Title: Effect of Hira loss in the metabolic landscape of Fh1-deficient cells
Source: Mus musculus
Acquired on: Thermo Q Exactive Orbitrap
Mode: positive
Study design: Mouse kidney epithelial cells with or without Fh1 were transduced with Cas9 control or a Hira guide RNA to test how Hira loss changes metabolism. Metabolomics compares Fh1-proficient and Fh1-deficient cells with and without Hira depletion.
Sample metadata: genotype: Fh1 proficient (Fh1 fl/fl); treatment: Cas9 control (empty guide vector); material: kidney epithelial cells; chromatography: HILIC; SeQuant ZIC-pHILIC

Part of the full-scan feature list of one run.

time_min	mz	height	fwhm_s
2.50	285.180	8.7e5	23
2.50	701.558	5.8e5	21
2.50	273.167	4.7e5	14
2.50	358.233	3.2e5	14
2.50	205.108	3.0e5	20
2.50	294.133	2.6e5	37
2.50	256.175	2.2e5	15
2.52	365.207	8.4e5	41
2.52	195.123	7.3e5	18
2.52	384.221	5.3e5	62
2.52	675.542	4.1e5	14
2.52	344.227	3.7e5	27
2.52	239.148	3.7e5	19
2.52	300.201	3.4e5	27
2.52	243.149	2.9e5	34
2.52	128.107	2.9e5	9
2.52	338.160	2.8e5	14
2.52	302.159	2.3e5	19
2.52	251.175	2.2e5	26
2.54	536.165	1.7e6	11
2.54	284.197	9.8e5	6
2.54	82.053	8.4e5	86
2.54	610.183	8.1e5	17
2.54	151.123	7.6e5	9
2.54	336.180	7.3e5	26
2.54	684.202	5.3e5	20
2.54	286.201	5.0e5	33
2.54	388.196	4.8e5	10
2.54	151.032	4.8e5	6
2.54	332.185	4.6e5	79
2.54	388.254	4.4e5	21
2.54	165.102	3.8e5	15
2.54	813.682	3.7e5	14
2.54	224.185	3.5e5	20
2.54	331.201	3.5e5	37
2.54	758.220	2.9e5	29
2.54	689.558	2.8e5	14
2.54	235.154	2.8e5	90
2.54	432.280	2.5e5	14
2.54	172.133	2.5e5	9
2.54	225.112	2.5e5	7
2.54	215.125	2.2e5	7
2.56	524.371	2.6e6	6
2.56	146.980	1.2e6	58
2.56	151.096	1.1e6	6
2.56	288.144	9.7e5	14
2.56	123.092	8.4e5	8
2.56	240.170	6.1e5	7
2.56	190.097	5.7e5	12
2.56	466.329	5.5e5	5
2.56	156.138	4.3e5	28
2.56	270.181	3.4e5	8
2.56	217.107	3.1e5	14
2.56	98.071	3.0e5	12
2.56	272.149	2.8e5	15
2.56	811.666	2.8e5	19
2.56	229.118	2.7e5	9
2.56	208.108	2.3e5	30
2.56	208.119	2.3e5	5
2.56	191.081	2.3e5	5
2.58	318.300	2.1e6	5
2.58	244.191	1.4e6	5
2.58	313.175	1.3e6	17
2.58	226.180	1.2e6	5
2.58	231.124	1.0e6	16
2.58	316.284	1.0e6	5
2.58	244.133	9.5e5	5
2.58	214.253	8.8e5	5
2.58	244.118	7.5e5	9
2.58	256.165	7.2e5	6
2.58	482.324	6.9e5	3
2.58	438.297	6.6e5	3
2.58	193.134	6.0e5	20
2.58	508.376	5.5e5	3
2.58	254.150	5.0e5	7
2.58	230.140	5.0e5	19
2.58	180.102	4.7e5	15
2.58	392.191	4.7e5	5
2.58	295.165	4.2e5	8
2.58	404.189	4.2e5	6
2.58	211.108	3.8e5	6
2.58	286.274	3.1e5	3
2.58	151.087	3.1e5	17
2.58	308.197	2.9e5	22
2.58	300.144	2.6e5	12
2.58	153.102	2.6e5	5
2.58	230.248	2.4e5	10
2.58	278.138	2.3e5	16
2.58	144.077	2.2e5	16
2.60	102.074	2.8e6	5
2.60	165.113	2.7e6	5
2.60	215.139	2.5e6	5
2.60	274.274	2.4e6	5
2.60	134.081	2.1e6	5
2.60	233.149	1.8e6	3
2.60	147.076	1.7e6	3
2.60	148.043	1.6e6	3
2.60	232.118	1.5e6	5
2.60	394.189	1.4e6	3
2.60	286.310	1.1e6	3
2.60	122.096	1.0e6	6
2.60	625.312	1.0e6	3
2.60	188.093	8.8e5	5
2.60	336.147	8.8e5	3
2.60	334.295	8.8e5	3
2.60	226.107	8.2e5	6
2.60	309.180	7.7e5	3
2.60	170.117	7.4e5	6
2.60	218.102	7.3e5	3
2.60	198.112	7.1e5	5
2.60	161.092	6.7e5	15
2.60	213.113	6.3e5	6
2.60	172.097	5.9e5	14
2.60	144.065	5.8e5	8
2.60	112.076	5.5e5	8
2.60	127.087	5.3e5	7
2.60	242.138	5.1e5	3
2.60	183.102	5.1e5	3
2.60	227.139	5.0e5	12
2.60	312.191	4.9e5	3
2.60	245.149	4.9e5	5
2.60	154.086	4.8e5	6
2.60	219.174	4.7e5	62
2.60	224.128	4.6e5	8
2.60	224.092	4.5e5	3
2.60	208.097	4.2e5	8
2.60	281.149	4.1e5	3
2.60	210.113	3.9e5	3
2.60	174.112	3.8e5	9
2.60	240.134	3.7e5	6
2.60	209.128	3.5e5	9
2.60	181.097	3.2e5	6
2.60	184.097	3.2e5	6
2.60	168.102	3.1e5	7
2.60	156.102	3.1e5	7
2.60	186.112	3.1e5	10
2.60	243.134	3.0e5	9
2.60	195.113	2.9e5	8
2.60	111.092	2.9e5	19
2.60	320.170	2.9e5	10
2.60	196.097	2.9e5	8
2.60	318.154	2.7e5	7
2.60	216.123	2.7e5	10
2.60	214.107	2.7e5	7
2.60	260.149	2.6e5	17
2.60	137.071	2.5e5	6
2.60	129.102	2.5e5	15
2.60	142.123	2.2e5	13
2.62	113.071	1.6e6	6
2.62	406.202	1.5e6	8
2.62	146.027	1.4e6	3
2.62	219.134	1.3e6	5
2.62	250.093	9.9e5	3
2.62	157.097	9.9e5	5
2.62	140.082	9.0e5	6
2.62	260.160	8.4e5	6
2.62	506.205	7.2e5	5
2.62	142.086	6.5e5	44
2.62	509.184	5.8e5	3
2.62	169.097	5.3e5	10
2.62	428.373	5.1e5	7
2.62	84.064	5.0e5	49
2.62	422.184	4.8e5	5
2.62	116.071	4.7e5	8
2.62	120.066	4.6e5	48
2.62	97.040	4.2e5	92
2.62	304.285	3.9e5	6
2.62	94.065	2.4e5	10
2.63	134.060	2.7e6	3
2.63	271.074	2.6e6	5
2.63	150.055	2.1e6	6
2.63	139.050	1.4e6	7
2.63	121.040	1.1e6	5
2.63	430.389	5.8e5	9
2.63	74.060	5.8e5	43
2.63	138.055	5.8e5	6
2.63	198.124	5.4e5	9
2.63	280.121	4.6e5	8
2.63	261.159	4.1e5	15
2.65	118.123	2.6e6	5
2.65	171.078	1.8e6	6
2.65	150.112	1.6e6	5
2.65	196.077	1.6e6	6
2.65	124.076	1.3e6	7
2.65	402.357	1.0e6	14
2.65	346.144	1.0e6	3
2.65	203.103	7.2e5	7
2.65	244.154	5.6e5	6
2.65	180.088	4.2e5	9
2.65	195.081	3.6e5	5
2.65	339.336	2.7e5	10
2.65	250.987	2.5e5	5
2.65	266.138	2.5e5	9
2.67	274.055	8.2e5	6
2.67	381.168	4.5e5	5
2.67	156.077	2.2e5	17
2.69	117.066	2.5e5	12
2.69	212.116	2.2e5	34
2.71	403.361	2.6e5	14
2.71	212.076	2.5e5	24
